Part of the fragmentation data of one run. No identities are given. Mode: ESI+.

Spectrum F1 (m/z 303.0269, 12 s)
172.977 15
184.961 14
200.970 20
202.968 18
218.981 68
219.986 20
233.006 16
261.005 100
262.008 15
263.006 17

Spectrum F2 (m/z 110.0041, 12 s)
82.007 80
83.008 10
86.987 73
88.992 3
96.982 13
100.020 100
101.021 6
104.997 49
105.998 3
110.004 55

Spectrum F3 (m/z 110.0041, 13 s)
82.009 100
86.985 84
87.988 17
100.020 71
101.023 14
104.999 62
106.003 19
110.003 61

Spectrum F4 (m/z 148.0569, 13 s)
84.038 53
84.074 5
85.039 3
88.035 7
102.049 38
103.059 3
130.046 78
130.080 12
131.041 3
148.057 100

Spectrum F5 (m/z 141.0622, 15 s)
81.039 2
90.942 3
95.052 3
112.019 5
122.039 2
123.049 19
124.050 3
127.009 3
135.997 4
141.061 100

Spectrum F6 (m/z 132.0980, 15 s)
85.033 5
90.050 7
97.022 8
99.070 7
102.964 6
112.019 6
120.021 10
132.098 100

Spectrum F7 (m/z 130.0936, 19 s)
83.888 11
84.038 100
84.074 31
85.023 16
85.043 9
112.082 43

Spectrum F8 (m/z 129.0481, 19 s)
84.039 28
88.961 2
102.009 3
105.064 3
110.094 3
111.043 3
112.083 2
129.048 100

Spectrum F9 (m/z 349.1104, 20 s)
173.089 10
217.173 15
254.069 9
256.125 15
267.074 9
305.053 10
331.148 13
347.091 12
347.204 13
349.112 100

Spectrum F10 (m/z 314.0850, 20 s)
105.028 3
149.057 100
150.061 11
192.046 4
220.087 3
242.043 3
268.140 3
289.063 3
296.064 3
314.084 17

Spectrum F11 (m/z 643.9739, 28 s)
164.921 65
319.087 65
409.056 68
484.939 70
511.144 68
529.776 65
559.043 100
574.103 78
584.405 78
640.605 73

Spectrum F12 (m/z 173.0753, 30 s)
128.063 5
132.002 8
138.928 7
144.014 6
150.012 12
155.099 6
155.115 5
159.971 6
171.054 7
173.075 100

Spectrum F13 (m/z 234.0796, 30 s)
148.033 91
153.020 100
155.003 81
177.003 84
179.000 69
189.005 69
189.066 75
192.993 72
214.139 59
230.977 59

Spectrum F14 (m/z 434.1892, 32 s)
149.057 9
216.112 8
291.111 12
298.759 9
320.123 13
322.052 9
335.058 7
415.162 8
416.171 8
434.190 100

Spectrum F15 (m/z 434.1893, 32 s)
306.132 8
308.203 6
323.156 10
326.059 6
340.985 7
342.175 8
372.104 8
374.189 7
419.175 7
434.194 100

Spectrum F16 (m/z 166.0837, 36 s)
84.954 14
103.050 4
120.076 100
121.077 4
125.982 4
131.050 5
157.067 4
162.000 4
162.070 3
166.083 48

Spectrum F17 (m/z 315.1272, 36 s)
105.026 11
149.056 100
150.061 15
155.087 3
170.082 6
185.986 3
257.061 3
279.038 3
312.998 3
313.148 4

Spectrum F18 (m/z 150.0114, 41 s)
105.029 81
108.910 37
110.004 37
112.872 51
121.072 47
122.015 100
131.045 42
146.029 28
150.013 95

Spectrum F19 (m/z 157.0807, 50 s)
96.950 5
103.008 6
114.955 4
116.970 9
125.000 15
133.963 6
139.979 4
146.944 7
157.081 100

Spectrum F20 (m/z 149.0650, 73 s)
96.995 58
105.031 100
142.983 58

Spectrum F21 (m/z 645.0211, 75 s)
334.095 35
337.123 26
366.146 28
408.874 21
460.851 21
522.911 20
557.448 25
609.318 23
613.592 23
645.013 100

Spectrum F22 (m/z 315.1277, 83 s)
105.030 12
149.057 100
150.064 14
167.106 4
183.022 5
256.886 3
256.969 4
266.909 4
272.952 5
294.005 4

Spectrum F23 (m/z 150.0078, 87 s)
105.029 100
122.008 17
126.996 35
132.002 25
139.054 24

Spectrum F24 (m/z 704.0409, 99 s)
284.990 9
365.127 8
448.844 8
456.099 8
467.918 9
554.065 9
586.894 9
621.998 8
644.008 100
645.009 34

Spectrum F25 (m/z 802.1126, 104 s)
181.081 100
181.111 12
182.086 16
183.095 14
197.027 10
331.739 9
579.465 10
619.899 12
644.004 38
665.883 15

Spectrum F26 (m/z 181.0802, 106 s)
96.964 8
111.965 6
134.937 6
141.955 6
159.962 19
171.944 6
177.978 5
181.079 100

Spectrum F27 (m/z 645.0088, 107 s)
143.049 39
181.083 100
251.955 39
278.112 35
456.889 54
477.964 52
496.961 35
498.966 61
510.888 41
528.915 46

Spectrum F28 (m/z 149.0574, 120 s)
84.956 6
105.029 13
107.944 4
131.927 4
131.999 13
149.057 100

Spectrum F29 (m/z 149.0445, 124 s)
98.999 35
105.030 62
132.004 26
135.045 100

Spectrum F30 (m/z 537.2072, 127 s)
165.046 7
214.077 6
325.058 8
337.105 100
338.105 20
339.102 8
343.074 8
370.033 6
435.107 8
537.214 11

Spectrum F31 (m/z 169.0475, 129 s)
85.016 8
109.025 6
111.005 6
125.053 8
128.987 6
141.051 65
146.989 9
151.078 8
169.047 100

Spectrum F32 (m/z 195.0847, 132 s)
135.039 5
138.065 11
140.948 8
151.067 9
154.079 6
170.969 8
178.079 6
195.086 100

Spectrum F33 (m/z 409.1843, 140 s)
227.121 7
279.131 8
280.048 7
317.141 8
318.914 8
329.015 7
350.110 7
359.108 9
373.135 8
409.183 100

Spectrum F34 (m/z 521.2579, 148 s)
307.056 8
337.105 8
341.104 11
386.090 8
406.295 9
449.162 9
500.171 12
519.153 20
519.247 8
521.257 100

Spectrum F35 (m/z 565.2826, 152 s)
228.102 9
273.105 9
337.105 36
338.112 24
385.224 9
405.008 9
455.502 10
525.569 9
563.135 60
565.282 100

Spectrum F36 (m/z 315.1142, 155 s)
105.030 11
127.939 5
136.074 6
148.962 4
149.058 100
150.061 16
155.109 4
283.070 5
295.069 4
313.263 4

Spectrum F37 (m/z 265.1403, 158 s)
153.122 12
181.012 8
201.120 8
203.137 9
209.023 10
219.126 9
233.012 9
242.993 11
249.109 23
265.142 100

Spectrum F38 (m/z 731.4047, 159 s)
79.051 4
179.076 4
189.126 4
249.111 7
424.190 4
540.783 4
584.221 5
592.678 4
713.196 5
731.402 100

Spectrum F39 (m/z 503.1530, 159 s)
178.071 10
189.132 11
191.152 11
205.095 10
265.137 14
418.954 10
443.169 14
501.191 17
501.263 13
503.152 100

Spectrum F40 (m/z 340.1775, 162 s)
115.033 6
163.074 24
192.024 6
268.131 6
280.049 7
288.094 7
323.115 6
338.108 100
338.168 8
340.178 39

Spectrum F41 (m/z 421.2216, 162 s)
89.053 11
151.035 8
167.067 12
173.098 6
358.962 6
360.032 7
397.702 7
402.211 6
418.719 16
421.223 100

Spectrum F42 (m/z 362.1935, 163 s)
163.072 22
164.076 13
265.053 12
278.111 15
289.115 12
294.141 12
300.153 11
319.105 14
360.186 24
362.191 100

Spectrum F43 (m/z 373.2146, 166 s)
109.097 9
133.093 7
135.112 21
149.053 13
151.145 7
175.143 12
193.157 28
194.160 8
211.169 100
212.171 18

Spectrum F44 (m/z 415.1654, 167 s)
227.052 10
245.066 48
263.079 71
264.088 8
268.096 7
281.085 8
313.164 8
317.209 6
354.165 8
415.166 100

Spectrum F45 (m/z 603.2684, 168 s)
227.058 6
233.076 3
245.068 9
263.077 12
412.103 3
415.165 100
416.168 13
433.125 3
433.174 5
485.091 3

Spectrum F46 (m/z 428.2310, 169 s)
89.053 19
137.074 9
138.050 9
232.075 17
287.117 11
299.089 9
392.249 9
409.656 9
426.256 12
428.232 100

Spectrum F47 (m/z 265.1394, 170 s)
105.032 7
127.067 7
149.061 9
160.120 9
167.107 7
205.040 9
215.021 7
247.014 7
249.153 13
265.139 100

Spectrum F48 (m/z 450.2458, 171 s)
133.080 6
188.099 10
290.209 8
331.123 8
407.042 7
439.164 6
439.761 14
447.237 7
448.737 8
450.245 100

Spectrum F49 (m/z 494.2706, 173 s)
166.090 9
177.108 5
188.101 9
320.174 5
331.052 5
337.914 5
338.108 5
491.253 13
492.263 7
494.269 100

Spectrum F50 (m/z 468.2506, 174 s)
89.055 5
300.191 6
344.174 54
345.182 18
429.068 5
452.203 5
466.209 6
466.243 8
466.278 8
468.252 100

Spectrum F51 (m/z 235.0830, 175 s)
121.081 5
134.991 4
155.973 5
217.054 7
233.078 100
235.084 85

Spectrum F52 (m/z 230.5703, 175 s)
105.029 100
149.057 15
150.057 8
163.029 20
178.999 28
181.036 24
197.011 36
207.052 16
215.021 52
225.066 9

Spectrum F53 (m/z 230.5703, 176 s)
105.028 100
149.055 45
150.061 18
160.988 14
163.027 17
178.998 31
181.035 15
197.009 39
207.050 17
215.020 47

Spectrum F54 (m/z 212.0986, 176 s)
105.028 27
149.056 100
150.061 11

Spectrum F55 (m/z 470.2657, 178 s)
267.026 5
285.188 5
287.156 5
333.132 5
345.179 26
386.114 5
387.102 6
467.267 16
468.312 12
470.267 100

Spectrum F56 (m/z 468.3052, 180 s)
180.100 9
237.160 4
303.173 11
347.162 6
348.135 5
409.046 4
428.877 4
466.284 7
466.316 5
468.307 100

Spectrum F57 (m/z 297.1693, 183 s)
83.080 40
124.070 28
125.078 39
126.086 100
191.061 32
211.083 16
211.126 33
285.165 25
295.148 25
297.172 70

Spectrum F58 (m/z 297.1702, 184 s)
83.078 16
124.071 27
125.085 16
126.089 100
163.074 15
164.068 19
269.041 12
285.158 13
295.160 19
297.169 39

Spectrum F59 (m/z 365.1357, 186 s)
119.085 3
147.076 4
166.087 3
236.130 6
243.101 4
269.152 3
273.124 3
277.149 3
363.175 5
365.137 100

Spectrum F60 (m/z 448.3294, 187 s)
178.081 2
196.094 3
283.153 2
291.123 2
337.113 2
430.333 100
431.331 21
431.368 3
432.342 4
441.186 2

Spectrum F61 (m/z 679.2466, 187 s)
206.111 22
208.129 40
233.078 15
331.202 81
337.102 54
365.136 100
365.198 16
366.148 14
654.083 20
674.863 15

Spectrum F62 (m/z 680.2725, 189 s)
206.117 22
278.121 13
322.110 22
331.201 100
332.216 19
337.107 31
365.137 77
365.190 12
366.135 14
447.192 19

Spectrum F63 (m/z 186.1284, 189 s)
105.031 7
127.089 25
144.988 14
153.060 9
163.019 8
163.113 100
164.115 13
164.978 9
170.059 9
181.123 19

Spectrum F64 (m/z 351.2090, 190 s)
167.089 13
208.815 11
239.069 11
287.010 12
288.981 13
306.059 11
307.189 15
315.151 11
349.165 100
349.202 32

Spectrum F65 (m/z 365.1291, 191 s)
105.032 77
123.040 81
151.096 72
201.123 98
243.095 67
293.056 67
303.100 77
346.237 72
363.133 100
363.188 72

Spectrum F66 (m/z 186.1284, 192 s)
118.941 7
126.949 7
145.103 17
148.965 7
161.092 15
163.114 100
164.114 21
181.097 8
181.129 32
186.126 13

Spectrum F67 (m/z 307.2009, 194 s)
122.090 10
126.086 10
164.103 5
180.104 7
182.115 100
183.110 7
247.179 20
248.176 6
289.192 10
307.198 44

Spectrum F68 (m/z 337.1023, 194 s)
124.065 1
147.108 1
202.103 1
221.126 1
229.085 1
284.074 1
302.175 1
308.111 1
335.182 12
337.105 100

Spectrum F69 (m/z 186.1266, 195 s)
75.021 8
121.064 19
127.092 21
140.993 7
143.091 10
145.099 29
163.110 100
181.125 28
182.133 7
186.127 12

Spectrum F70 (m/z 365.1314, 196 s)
115.951 42
195.036 57
217.016 47
241.104 50
243.095 100
263.971 52
298.086 47
305.206 45
307.152 67
363.138 78

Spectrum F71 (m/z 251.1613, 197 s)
83.078 8
123.116 11
171.097 6
203.056 4
208.951 4
225.037 8
226.031 6
233.154 8
234.143 4
251.159 100

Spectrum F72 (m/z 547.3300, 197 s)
233.077 28
299.174 100
300.184 18
337.103 75
338.104 14
423.245 15
426.279 15
518.185 11
519.115 11
547.333 40

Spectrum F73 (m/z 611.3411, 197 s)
180.099 100
181.103 14
303.169 53
304.161 6
304.189 7
305.184 23
484.245 17
485.241 9
486.257 10
609.331 11

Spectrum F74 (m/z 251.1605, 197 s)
97.101 5
107.085 4
129.046 4
209.061 4
222.116 4
229.953 8
233.143 5
239.123 5
240.845 8
251.159 100

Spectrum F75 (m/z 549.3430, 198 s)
299.176 33
300.187 29
301.187 6
311.254 6
337.105 39
422.244 9
424.252 11
425.267 19
547.330 22
549.341 100

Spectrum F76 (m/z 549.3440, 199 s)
299.174 29
300.183 26
301.188 6
337.110 36
338.104 7
425.268 10
426.269 7
547.277 7
547.323 42
549.341 100

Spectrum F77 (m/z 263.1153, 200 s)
155.106 10
156.998 18
174.083 16
200.094 13
206.047 12
209.160 16
237.157 11
241.094 13
261.113 100
263.118 47

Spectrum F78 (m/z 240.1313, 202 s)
105.028 32
117.092 2
163.073 100
164.076 12

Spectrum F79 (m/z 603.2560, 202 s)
261.112 36
296.084 6
365.138 100
366.137 29
367.109 6
367.148 22
369.192 6
387.198 9
524.600 6
547.141 7

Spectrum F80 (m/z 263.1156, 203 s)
182.091 2
223.119 3
261.053 2
261.110 100
263.117 26

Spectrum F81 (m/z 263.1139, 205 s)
215.135 2
261.108 100
263.115 33

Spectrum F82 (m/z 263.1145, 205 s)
261.109 100
263.115 23

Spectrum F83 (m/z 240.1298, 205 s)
105.029 23
117.087 11
123.038 3
163.073 100
164.076 6

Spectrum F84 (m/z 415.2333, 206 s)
125.094 14
175.102 16
181.122 15
189.110 38
209.078 8
296.103 20
303.064 11
307.090 8
413.264 10
415.234 100

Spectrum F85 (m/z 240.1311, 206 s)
105.028 15
117.087 19
163.073 100
164.075 8

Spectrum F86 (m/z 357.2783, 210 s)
119.081 8
175.157 7
195.136 7
201.171 7
207.136 7
247.171 11
248.176 8
261.181 15
355.276 10
357.278 100

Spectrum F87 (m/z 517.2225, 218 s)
142.935 100
144.942 8
185.115 7
261.109 8
381.072 9
397.268 11
417.290 10
419.253 8
515.300 9
517.217 41

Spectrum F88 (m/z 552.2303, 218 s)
337.102 11
395.228 11
413.239 23
431.255 12
493.194 27
511.203 25
529.215 100
530.215 29
531.207 10
547.227 18

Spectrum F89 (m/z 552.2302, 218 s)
395.227 17
413.238 20
414.238 10
494.194 10
511.209 17
512.212 16
529.215 100
530.216 43
531.219 11
547.223 20

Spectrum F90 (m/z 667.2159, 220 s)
307.161 3
337.105 32
338.094 4
351.201 3
353.100 100
354.103 30
355.101 5
373.671 3
456.775 3
622.026 3

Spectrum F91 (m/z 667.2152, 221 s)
337.104 57
337.140 10
338.105 16
345.224 8
353.100 100
354.107 21
525.257 7
664.339 8
665.314 8
665.407 9

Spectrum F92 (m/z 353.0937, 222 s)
195.151 5
230.998 4
250.130 4
256.111 5
273.103 5
301.212 5
320.090 4
323.000 4
351.214 11
353.099 100

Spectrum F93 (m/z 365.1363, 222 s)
123.042 3
165.048 4
207.054 4
219.072 4
260.932 4
296.125 4
332.024 4
334.113 4
363.176 14
365.137 100

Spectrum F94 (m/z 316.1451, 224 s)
105.031 4
113.091 4
149.055 100
150.061 5
180.101 30
222.044 7
237.194 5
253.215 5
277.186 4
303.170 12

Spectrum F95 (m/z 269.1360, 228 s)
97.096 8
149.056 8
173.041 5
195.057 7
207.104 8
215.143 5
233.181 7
250.074 7
267.158 9
269.133 100

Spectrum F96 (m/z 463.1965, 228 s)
190.126 8
207.148 8
210.148 8
251.171 10
335.066 13
347.106 13
364.180 10
427.151 12
461.280 18
463.195 100

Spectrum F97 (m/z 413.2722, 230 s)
127.109 60
149.063 80
155.082 58
157.099 62
247.205 67
333.129 100
342.657 89
400.726 69
411.271 71
411.331 78

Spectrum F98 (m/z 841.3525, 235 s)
434.178 9
627.637 9
721.325 10
735.450 13
759.690 10
781.340 24
782.328 16
787.138 10
795.033 9
841.349 100

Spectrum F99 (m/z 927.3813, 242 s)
279.108 6
357.073 6
365.210 6
437.191 10
738.008 6
807.352 12
808.338 9
867.360 7
925.062 10
927.383 100

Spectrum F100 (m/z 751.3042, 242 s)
287.130 9
337.097 9
437.191 100
437.249 8
438.195 22
439.194 9
585.302 9
653.151 9
717.370 9
749.372 12

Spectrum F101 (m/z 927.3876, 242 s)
400.138 9
517.284 9
794.079 9
807.333 11
861.169 9
867.360 26
878.062 9
919.435 9
923.559 13
927.379 100

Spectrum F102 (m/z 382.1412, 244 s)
161.140 34
192.137 28
215.024 30
259.240 42
267.122 28
273.187 35
310.175 35
323.142 28
363.301 40
382.136 100

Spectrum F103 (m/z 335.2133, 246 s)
105.027 55
178.982 65
179.004 50
203.102 60
213.049 100
295.045 57
304.137 52
312.234 77
322.081 67
333.207 60

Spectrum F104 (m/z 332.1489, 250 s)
105.028 6
149.057 100
150.059 9

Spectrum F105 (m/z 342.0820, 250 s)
105.028 83
149.056 88
150.059 12
238.999 27
265.016 13
281.028 10
283.025 100
284.029 7
340.112 12
342.081 24

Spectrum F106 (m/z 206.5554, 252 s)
105.030 100
107.034 7
187.048 9
195.046 16
197.013 12
198.016 14
204.049 15

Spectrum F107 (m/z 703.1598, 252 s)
337.133 6
389.045 17
389.086 6
391.043 10
407.056 100
408.061 27
409.060 30
669.226 6
701.366 8
703.156 7

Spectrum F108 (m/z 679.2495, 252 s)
233.070 6
269.072 4
337.104 59
338.108 20
365.136 100
366.137 25
366.241 4
471.217 4
675.398 4
677.377 5

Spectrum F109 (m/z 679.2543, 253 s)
337.103 98
365.091 7
365.134 100
366.134 26
367.210 9
426.136 8
454.223 8
582.836 9
675.864 8
676.889 10

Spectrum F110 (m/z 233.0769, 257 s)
105.031 7
168.950 10
188.088 6
191.968 6
194.036 7
204.061 6
210.091 11
230.806 5
233.078 100

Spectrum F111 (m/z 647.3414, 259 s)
173.131 5
210.972 4
334.133 4
335.216 5
337.106 100
338.104 8
351.113 5
574.981 6
631.407 5
644.010 13

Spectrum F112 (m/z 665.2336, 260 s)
337.100 48
338.110 11
339.114 6
349.679 6
351.121 100
352.121 26
352.152 9
545.276 6
546.103 6
565.009 6

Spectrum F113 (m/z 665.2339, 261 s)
206.773 4
337.105 63
338.111 12
351.120 100
352.123 11
353.089 5
353.123 6
353.228 3
391.141 3
569.005 3

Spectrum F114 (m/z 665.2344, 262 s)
337.102 100
338.110 20
341.953 7
351.122 88
351.364 8
352.119 26
460.687 9
479.254 7
540.207 7
663.423 9

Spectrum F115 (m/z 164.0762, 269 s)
105.028 100
106.038 12
136.072 8
164.075 65

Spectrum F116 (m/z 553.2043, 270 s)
133.080 4
149.057 14
193.082 7
333.100 6
550.385 3
550.639 3
551.323 11
551.566 6
551.654 6
553.206 100

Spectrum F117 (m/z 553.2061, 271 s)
133.079 3
193.084 4
333.099 6
369.275 3
388.309 3
431.170 5
550.313 3
551.323 13
551.653 5
553.203 100

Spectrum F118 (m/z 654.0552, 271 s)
89.052 9
133.080 8
221.133 4
337.105 100
338.107 16
339.098 5
365.138 4
651.328 9
652.385 18
654.052 36

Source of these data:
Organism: Homo sapiens
Acquired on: maXis
Material: feces
Clinical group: healthy
Title: DrugMetabolism
Tags: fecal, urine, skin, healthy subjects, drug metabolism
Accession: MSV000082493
